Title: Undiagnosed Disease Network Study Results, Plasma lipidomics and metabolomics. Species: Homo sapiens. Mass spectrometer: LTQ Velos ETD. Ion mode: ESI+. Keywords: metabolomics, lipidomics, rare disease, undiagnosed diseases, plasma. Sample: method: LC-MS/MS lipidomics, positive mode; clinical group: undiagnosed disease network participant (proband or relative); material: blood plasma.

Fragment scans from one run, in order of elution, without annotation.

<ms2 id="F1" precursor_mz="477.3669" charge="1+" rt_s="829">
<mz_values>154.996 197.916 227.126 247.259 331.907 337.174 338.245 341.377 363.436 391.715 392.926 395.135 409.417 417.298 419.161 427.190 431.433 441.069 445.540 459.458 460.216 461.027</mz_values>
<intensity_values>14 7 6 6 4 80 9 13 6 10 18 9 5 32 37 7 10 5 5 57 100 11</intensity_values>
</ms2>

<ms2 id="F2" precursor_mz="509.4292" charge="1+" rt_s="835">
<mz_values>154.048 356.234 357.297 449.333 478.314 479.308 491.424 492.429</mz_values>
<intensity_values>32 100 4 3 32 4 5 2</intensity_values>
</ms2>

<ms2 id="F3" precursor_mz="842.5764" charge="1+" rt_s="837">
<mz_values>184.134 467.258 604.310 616.465 644.204 697.531 706.385 722.492 747.291 757.483 758.510 760.668 774.658 782.431 783.375 784.564 791.114 798.709 800.113 824.394</mz_values>
<intensity_values>3 3 3 3 4 3 4 7 3 100 6 3 2 10 14 14 3 2 2 15</intensity_values>
</ms2>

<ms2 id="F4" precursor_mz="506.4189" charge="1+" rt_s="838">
<mz_values>275.264 419.205 420.874 446.323 447.239 449.356 488.388 489.511 492.822 497.844</mz_values>
<intensity_values>3 100 3 4 8 4 15 4 2 3</intensity_values>
</ms2>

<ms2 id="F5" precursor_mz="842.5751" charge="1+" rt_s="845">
<mz_values>248.157 625.111 697.648 723.193 757.731 758.418 782.888 783.569 807.773 811.544 842.564</mz_values>
<intensity_values>9 13 12 6 28 20 4 20 13 7 100</intensity_values>
</ms2>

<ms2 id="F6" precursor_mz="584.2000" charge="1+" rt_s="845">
<mz_values>163.060 237.079 238.079 239.076 311.097 312.098 313.095</mz_values>
<intensity_values>2 100 34 54 5 2 5</intensity_values>
</ms2>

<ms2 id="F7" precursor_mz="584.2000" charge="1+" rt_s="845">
<mz_values>237.047 238.031 239.048 313.075 373.044 533.245 535.013</mz_values>
<intensity_values>21 8 16 2 4 2 100</intensity_values>
</ms2>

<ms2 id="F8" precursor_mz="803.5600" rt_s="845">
<mz_values>203.053 204.106 219.149 220.124 221.114 562.243 729.551 730.400 784.574 785.309 786.345</mz_values>
<intensity_values>6 4 100 75 18 3 5 6 3 3 29</intensity_values>
</ms2>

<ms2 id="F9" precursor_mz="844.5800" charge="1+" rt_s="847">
<mz_values>219.232 361.253 484.310 486.142 502.109 504.452 537.334 626.164 720.612 724.450 726.161 728.131 758.547 781.344 784.500 785.500 786.395 787.226 788.595 807.448 822.712 827.508</mz_values>
<intensity_values>29 19 15 26 18 16 14 55 22 57 22 18 24 15 41 100 35 47 16 24 19 15</intensity_values>
</ms2>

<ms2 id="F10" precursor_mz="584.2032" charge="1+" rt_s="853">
<mz_values>237.049 238.064 239.058 240.195 241.081 313.225 315.189 373.214 375.125 536.196 537.082 569.543</mz_values>
<intensity_values>14 10 22 6 5 3 3 3 4 14 100 2</intensity_values>
</ms2>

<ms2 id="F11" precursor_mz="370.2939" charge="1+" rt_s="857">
<mz_values>98.077 123.065 148.049 154.076 161.092 175.126 198.174 199.085 203.208 216.998 218.236 229.179 241.087 243.260 244.158 257.320 274.310 286.751 288.218 311.358 314.383 339.369</mz_values>
<intensity_values>11 100 3 37 4 4 3 24 3 10 3 5 3 10 3 5 4 2 5 11 2 4</intensity_values>
</ms2>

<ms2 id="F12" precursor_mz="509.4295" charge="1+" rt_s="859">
<mz_values>123.043 154.084 356.238 357.206 478.382 479.320 491.187 492.467</mz_values>
<intensity_values>3 31 100 3 29 3 2 2</intensity_values>
</ms2>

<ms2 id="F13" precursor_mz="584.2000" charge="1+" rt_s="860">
<mz_values>163.060 180.993 207.862 210.937 211.009 237.079 238.079 239.075 271.007 311.096 312.093 313.094 420.814 518.046 538.373 566.419</mz_values>
<intensity_values>3 2 2 2 2 100 36 60 2 9 2 8 2 2 5 2</intensity_values>
</ms2>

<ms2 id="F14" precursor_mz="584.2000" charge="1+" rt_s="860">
<mz_values>237.014 238.151 239.020 310.946 313.136 371.218 373.017 534.190 535.021 538.294 567.407</mz_values>
<intensity_values>24 6 13 2 4 5 3 7 100 2 7</intensity_values>
</ms2>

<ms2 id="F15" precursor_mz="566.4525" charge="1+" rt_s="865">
<mz_values>184.166 314.075 371.147 459.839 474.327 477.089 478.038 479.209 481.083 481.898 489.504 492.428 506.566 507.440 508.401 523.310 528.262 529.803 530.447 548.408 549.558 566.446</mz_values>
<intensity_values>31 10 7 4 4 6 22 7 12 7 16 6 23 37 8 11 5 6 5 73 31 100</intensity_values>
</ms2>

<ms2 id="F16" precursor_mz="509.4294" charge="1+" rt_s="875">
<mz_values>123.062 154.052 356.191 357.261 478.338 491.328</mz_values>
<intensity_values>2 27 100 6 26 2</intensity_values>
</ms2>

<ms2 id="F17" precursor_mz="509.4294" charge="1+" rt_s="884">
<mz_values>154.085 356.255 357.265 478.357 479.424 491.449 492.299</mz_values>
<intensity_values>31 100 6 31 5 6 3</intensity_values>
</ms2>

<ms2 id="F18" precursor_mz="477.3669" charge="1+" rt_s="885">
<mz_values>187.163 189.101 281.286 310.262 330.244 337.248 343.395 354.047 356.314 401.349 402.266 403.366 409.384 413.421 417.302 418.951 441.291 445.409 459.446 460.375 468.913 477.373</mz_values>
<intensity_values>9 16 14 29 6 24 16 9 6 6 9 9 21 8 16 51 24 53 100 91 7 68</intensity_values>
</ms2>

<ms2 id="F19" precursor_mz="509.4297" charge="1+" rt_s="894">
<mz_values>154.058 155.130 356.268 357.275 449.269 478.357 479.470 490.431 491.382 509.428</mz_values>
<intensity_values>18 2 70 3 1 19 2 2 3 100</intensity_values>
</ms2>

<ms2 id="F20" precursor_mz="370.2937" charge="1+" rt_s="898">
<mz_values>81.109 95.111 98.138 109.097 121.052 123.017 147.054 149.118 154.132 163.135 199.062 217.236 229.144 243.180 260.213 311.299 339.248 352.082 353.319 370.290</mz_values>
<intensity_values>12 4 7 3 2 95 4 3 32 3 23 7 3 4 3 13 5 3 4 100</intensity_values>
</ms2>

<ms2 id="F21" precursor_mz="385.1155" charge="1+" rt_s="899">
<mz_values>147.065 149.045 163.060 167.055 181.071 237.079 281.051 297.045 299.061 385.116</mz_values>
<intensity_values>18 31 34 2 4 2 100 72 43 45</intensity_values>
</ms2>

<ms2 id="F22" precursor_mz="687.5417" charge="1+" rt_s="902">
<mz_values>183.972 669.373</mz_values>
<intensity_values>100 9</intensity_values>
</ms2>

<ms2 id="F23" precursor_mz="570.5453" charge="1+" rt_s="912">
<mz_values>121.064 122.985 125.125 135.053 137.025 149.048 151.107 153.124 158.207 163.117 172.209 177.170 207.251 225.155 272.278 273.242 328.322 371.191 496.462 514.616 552.013 553.399</mz_values>
<intensity_values>6 5 3 13 5 4 3 3 4 4 3 3 5 47 100 3 11 8 11 3 2 15</intensity_values>
</ms2>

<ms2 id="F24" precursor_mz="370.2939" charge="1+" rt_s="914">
<mz_values>79.102 98.127 123.012 147.129 151.158 154.063 161.053 162.161 199.098 217.100 219.190 234.290 243.210 248.262 257.314 259.275 273.340 287.277 300.361 311.340 339.320 352.337</mz_values>
<intensity_values>3 14 100 4 2 35 5 2 29 10 4 3 7 2 3 4 4 2 2 5 8 3</intensity_values>
</ms2>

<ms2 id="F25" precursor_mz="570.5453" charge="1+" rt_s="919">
<mz_values>120.991 122.979 135.024 137.065 149.012 151.015 153.070 158.190 163.121 172.110 207.159 225.123 254.227 271.309 272.245 283.254 328.261 371.232 496.480 514.297 552.603 553.379</mz_values>
<intensity_values>7 7 11 5 7 4 3 3 3 4 5 47 23 7 100 3 13 4 11 7 3 7</intensity_values>
</ms2>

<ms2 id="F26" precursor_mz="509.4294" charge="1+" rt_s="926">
<mz_values>123.041 154.150 356.230 357.306 478.370 491.415</mz_values>
<intensity_values>4 30 100 4 26 5</intensity_values>
</ms2>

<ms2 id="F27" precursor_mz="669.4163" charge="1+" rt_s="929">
<mz_values>184.977 197.920 206.926 231.854 356.338 398.361 499.239 555.304 567.346 590.469</mz_values>
<intensity_values>20 31 21 22 19 22 100 75 25 25</intensity_values>
</ms2>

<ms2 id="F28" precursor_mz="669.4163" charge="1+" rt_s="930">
<mz_values>208.962 283.234 312.375 341.165 427.282 467.285 471.427 476.893 479.523 544.506 577.390 578.355 583.708 609.603 610.496 611.406 613.292 630.977 639.218 647.446 651.308 652.491</mz_values>
<intensity_values>8 11 10 6 10 7 8 7 7 21 13 6 6 7 23 100 19 6 6 9 52 8</intensity_values>
</ms2>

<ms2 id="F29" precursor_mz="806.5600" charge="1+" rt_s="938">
<mz_values>184.018 185.034 186.044 222.143 477.376 537.266 606.456 621.384 648.571 649.474 650.472 675.569 760.673</mz_values>
<intensity_values>100 20 4 3 3 14 7 27 4 4 13 3 5</intensity_values>
</ms2>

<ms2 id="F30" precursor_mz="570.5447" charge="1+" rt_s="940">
<mz_values>120.975 122.996 134.973 137.094 148.976 151.053 153.071 158.074 163.065 172.164 207.111 225.093 254.197 271.259 272.216 328.264 496.523 514.360 553.329</mz_values>
<intensity_values>5 5 9 5 7 4 3 3 3 3 4 45 21 9 100 14 9 3 3</intensity_values>
</ms2>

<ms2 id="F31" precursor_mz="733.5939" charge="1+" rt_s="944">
<mz_values>184.029 415.974 477.310 487.294 488.329 491.320 498.963 594.010 673.738 675.480 684.258 697.632 714.446 715.478 716.289</mz_values>
<intensity_values>100 2 6 5 4 2 2 2 3 4 3 4 3 63 4</intensity_values>
</ms2>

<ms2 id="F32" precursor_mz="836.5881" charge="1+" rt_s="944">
<mz_values>357.092 492.405 493.535 494.534 511.607 512.444 577.767 651.637 694.454 697.161 751.437 776.636 777.706 778.524 787.108 792.347 794.544 798.474 800.547 804.443 818.691 819.525</mz_values>
<intensity_values>3 9 20 22 5 15 3 73 4 3 3 7 5 38 3 3 3 4 3 16 100 4</intensity_values>
</ms2>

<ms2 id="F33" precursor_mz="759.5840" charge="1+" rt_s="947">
<mz_values>183.997 281.984 430.093 503.227 504.137 570.614 576.601 593.502 600.692 635.434 636.453 640.572 671.242 672.309 683.377 697.622 699.495 700.440 701.548 741.549 742.421 743.259</mz_values>
<intensity_values>68 38 16 11 26 48 16 12 11 34 16 13 15 17 16 20 100 82 78 33 35 36</intensity_values>
</ms2>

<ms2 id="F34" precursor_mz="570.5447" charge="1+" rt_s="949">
<mz_values>121.012 123.020 125.024 134.994 137.041 144.150 149.022 151.110 153.029 158.141 207.196 225.121 271.258 272.262 283.116 327.295 328.263 496.536 514.506</mz_values>
<intensity_values>4 5 2 12 5 2 8 4 4 3 5 42 6 100 3 2 13 11 4</intensity_values>
</ms2>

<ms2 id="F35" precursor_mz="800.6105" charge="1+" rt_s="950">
<mz_values>97.957 146.982 184.073 185.076 292.100 385.960 422.862 429.415 457.453 570.543 573.040 595.473 616.504 617.452 712.487 713.490 741.449</mz_values>
<intensity_values>3 31 70 5 3 3 3 3 3 6 3 15 4 100 23 19 17</intensity_values>
</ms2>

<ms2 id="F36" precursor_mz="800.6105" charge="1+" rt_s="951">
<mz_values>183.914 231.077 511.197 520.317 570.513 617.365 646.542 712.514 713.410 741.327 742.461 782.450</mz_values>
<intensity_values>9 3 2 3 6 17 2 9 13 100 6 2</intensity_values>
</ms2>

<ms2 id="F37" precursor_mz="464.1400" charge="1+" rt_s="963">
<mz_values>119.857 147.065 149.045 151.042 204.064 208.234 218.235 223.063 225.044 227.039 271.719 341.016 342.017 343.015 359.025 360.027 361.025 371.264 408.304 430.006 431.086 434.900</mz_values>
<intensity_values>3 10 20 5 3 2 2 4 5 3 3 18 16 100 6 8 44 3 3 3 17 2</intensity_values>
</ms2>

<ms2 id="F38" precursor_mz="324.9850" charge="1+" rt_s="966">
<mz_values>113.074 209.107 223.126 226.258 235.053 264.184 265.099 278.240 279.251 281.048 282.241 283.128 307.270 308.173 323.219</mz_values>
<intensity_values>13 41 11 26 9 31 7 12 45 8 14 9 100 18 6</intensity_values>
</ms2>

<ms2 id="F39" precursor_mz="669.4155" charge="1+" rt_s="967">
<mz_values>175.177 412.242 440.143 504.337 527.302 544.512 545.570 549.000 555.211 609.422 611.334 647.901 652.631</mz_values>
<intensity_values>3 2 3 2 3 14 12 5 5 5 100 2 3</intensity_values>
</ms2>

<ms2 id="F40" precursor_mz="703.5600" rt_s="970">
<mz_values>184.029 184.998 186.018 685.495</mz_values>
<intensity_values>100 34 13 10</intensity_values>
</ms2>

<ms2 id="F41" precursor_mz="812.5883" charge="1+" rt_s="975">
<mz_values>184.050 526.272 626.571 627.480 629.463 752.439 753.440 754.483 776.469 794.557</mz_values>
<intensity_values>2 3 2 25 2 7 22 100 4 4</intensity_values>
</ms2>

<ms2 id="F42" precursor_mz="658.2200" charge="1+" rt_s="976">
<mz_values>163.060 237.079 238.080 239.076 311.097 312.099 313.095</mz_values>
<intensity_values>7 100 32 43 5 2 5</intensity_values>
</ms2>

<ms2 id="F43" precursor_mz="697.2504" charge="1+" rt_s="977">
<mz_values>262.205 263.298 489.251 514.462 515.556 516.477 517.478 518.366 519.491 534.487 535.416 593.216 598.874 638.434 639.320 679.499 680.553</mz_values>
<intensity_values>5 2 3 4 5 41 38 10 5 19 13 5 2 100 2 10 2</intensity_values>
</ms2>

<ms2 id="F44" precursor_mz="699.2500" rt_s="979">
<mz_values>184.051 277.293 284.212 312.355 400.134 405.253 519.565 536.474 559.353 574.307 575.858 593.107 612.403 622.629 625.848 638.311 639.398 640.448 642.999 650.540 680.458 681.358</mz_values>
<intensity_values>22 6 13 7 5 14 13 9 5 12 15 5 37 7 13 10 100 44 9 5 7 4</intensity_values>
</ms2>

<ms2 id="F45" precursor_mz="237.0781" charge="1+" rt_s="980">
<mz_values>73.035 104.027 105.045 118.014 119.075 121.971 123.139 138.004 150.133 167.085 177.095 178.076 179.096 180.141 193.087 195.965 221.968</mz_values>
<intensity_values>5 100 13 2 5 12 4 6 6 4 6 7 8 20 5 3 6</intensity_values>
</ms2>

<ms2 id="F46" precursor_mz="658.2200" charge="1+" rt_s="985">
<mz_values>163.060 237.079 238.080 239.075 311.098 312.097 313.094</mz_values>
<intensity_values>6 100 28 42 4 2 5</intensity_values>
</ms2>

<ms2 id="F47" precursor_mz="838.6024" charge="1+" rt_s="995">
<mz_values>526.192 615.769 617.218 625.165 627.497 651.506 652.611 653.460 654.118 655.370 667.457 668.512 696.892 753.372 754.086 778.488 779.417 780.480 820.466</mz_values>
<intensity_values>4 3 4 2 4 9 9 100 2 3 17 3 5 94 2 4 12 23 2</intensity_values>
</ms2>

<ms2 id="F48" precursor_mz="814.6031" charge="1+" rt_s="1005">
<mz_values>146.981 184.073 193.034 210.141 271.140 305.869 463.092 609.487 631.468 729.826 755.476</mz_values>
<intensity_values>23 100 4 4 4 4 4 11 59 4 7</intensity_values>
</ms2>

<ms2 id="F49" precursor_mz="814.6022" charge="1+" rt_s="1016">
<mz_values>105.102 119.084 146.982 158.986 181.951 184.073 342.307 343.310 389.212 436.436 438.872 554.494 609.488 629.540 631.468 631.966 634.541 641.605 662.084 706.531 755.465 796.571</mz_values>
<intensity_values>5 5 41 5 5 46 11 9 5 5 7 5 28 21 100 6 5 5 5 6 9 7</intensity_values>
</ms2>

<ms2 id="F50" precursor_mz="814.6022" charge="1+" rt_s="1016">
<mz_values>627.541 628.600 629.507 631.459 755.502 756.532</mz_values>
<intensity_values>3 4 28 4 25 100</intensity_values>
</ms2>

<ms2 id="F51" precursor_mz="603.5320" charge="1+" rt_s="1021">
<mz_values>132.991 135.045 137.126 147.057 149.071 151.132 161.115 163.072 175.137 177.182 189.178 235.297 245.210 249.236 263.244 265.251 267.289 301.233 319.293 529.568 547.571 603.529</mz_values>
<intensity_values>4 6 7 5 7 6 9 10 9 6 4 4 14 9 50 6 23 7 59 16 6 100</intensity_values>
</ms2>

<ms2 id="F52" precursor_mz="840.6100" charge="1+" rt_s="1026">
<mz_values>146.982 179.208 184.073 192.024 248.060 397.684 397.715 420.400 450.164 479.572 524.307 619.466 657.485 781.478</mz_values>
<intensity_values>17 4 100 4 4 3 5 4 4 4 8 7 35 6</intensity_values>
</ms2>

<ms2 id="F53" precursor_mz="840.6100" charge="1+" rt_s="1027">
<mz_values>184.132 502.551 524.311 603.544 627.539 643.547 653.602 654.643 655.627 657.574 697.784 753.469 780.573 781.507 782.499 796.567 802.481 803.324 807.540 808.730 822.799 840.614</mz_values>
<intensity_values>12 4 6 20 17 12 9 19 79 21 4 6 29 100 39 12 38 8 4 4 4 12</intensity_values>
</ms2>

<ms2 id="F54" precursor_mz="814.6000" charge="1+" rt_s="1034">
<mz_values>502.205 627.433 628.500 629.440 673.371 756.423</mz_values>
<intensity_values>2 12 20 100 16 60</intensity_values>
</ms2>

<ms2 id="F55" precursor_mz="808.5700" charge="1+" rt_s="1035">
<mz_values>183.972 184.949 186.016 624.407 747.356 748.339 749.380</mz_values>
<intensity_values>100 18 3 2 3 13 3</intensity_values>
</ms2>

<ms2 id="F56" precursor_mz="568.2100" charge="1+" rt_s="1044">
<mz_values>237.079 238.080 239.075 311.097 313.095</mz_values>
<intensity_values>100 31 57 3 4</intensity_values>
</ms2>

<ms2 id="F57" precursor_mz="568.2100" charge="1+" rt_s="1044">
<mz_values>237.023 238.047 239.033 311.050 312.083 313.036 373.048 385.152 387.080 447.022 461.052</mz_values>
<intensity_values>100 39 71 9 4 12 4 2 5 6 3</intensity_values>
</ms2>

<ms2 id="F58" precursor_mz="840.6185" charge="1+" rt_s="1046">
<mz_values>184.111 502.309 504.371 506.443 519.598 558.288 606.356 653.646 654.661 655.594 657.547 699.638 742.659 780.444 781.516 782.576 790.730 791.802 797.342 804.590 805.565 822.576</mz_values>
<intensity_values>10 11 3 4 2 4 4 6 3 59 6 3 3 9 58 100 5 3 10 3 8 6</intensity_values>
</ms2>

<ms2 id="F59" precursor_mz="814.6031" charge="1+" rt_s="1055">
<mz_values>91.053 93.070 95.085 105.069 109.100 109.120 119.086 125.001 184.073 204.181 297.975 341.304 342.307 343.312 376.080 385.356 500.310 628.536 629.542 796.563</mz_values>
<intensity_values>4 3 3 3 3 2 3 3 100 2 2 9 12 9 2 2 3 4 28 3</intensity_values>
</ms2>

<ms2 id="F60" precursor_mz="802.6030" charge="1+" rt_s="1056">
<mz_values>116.077 137.823 146.981 172.026 184.073 185.077 200.797 418.885 444.218 445.224 502.328 504.298 549.928 597.482 619.465 683.450 685.267 743.438 787.156</mz_values>
<intensity_values>3 3 25 3 100 8 4 4 14 13 5 5 4 6 52 12 3 8 3</intensity_values>
</ms2>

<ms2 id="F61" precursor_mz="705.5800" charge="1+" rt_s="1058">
<mz_values>125.000 184.073 185.076 186.077</mz_values>
<intensity_values>3 100 28 12</intensity_values>
</ms2>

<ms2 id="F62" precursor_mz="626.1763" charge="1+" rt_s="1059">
<mz_values>147.065 149.045 163.060 221.084 237.079 239.095 266.998 281.051 285.009 299.061 341.017 355.069 371.064 400.984 415.036 489.054</mz_values>
<intensity_values>3 5 6 18 24 3 5 16 6 7 3 100 6 10 8 4</intensity_values>
</ms2>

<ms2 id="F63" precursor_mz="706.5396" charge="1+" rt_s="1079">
<mz_values>184.000 185.013 186.015 187.088</mz_values>
<intensity_values>100 19 10 2</intensity_values>
</ms2>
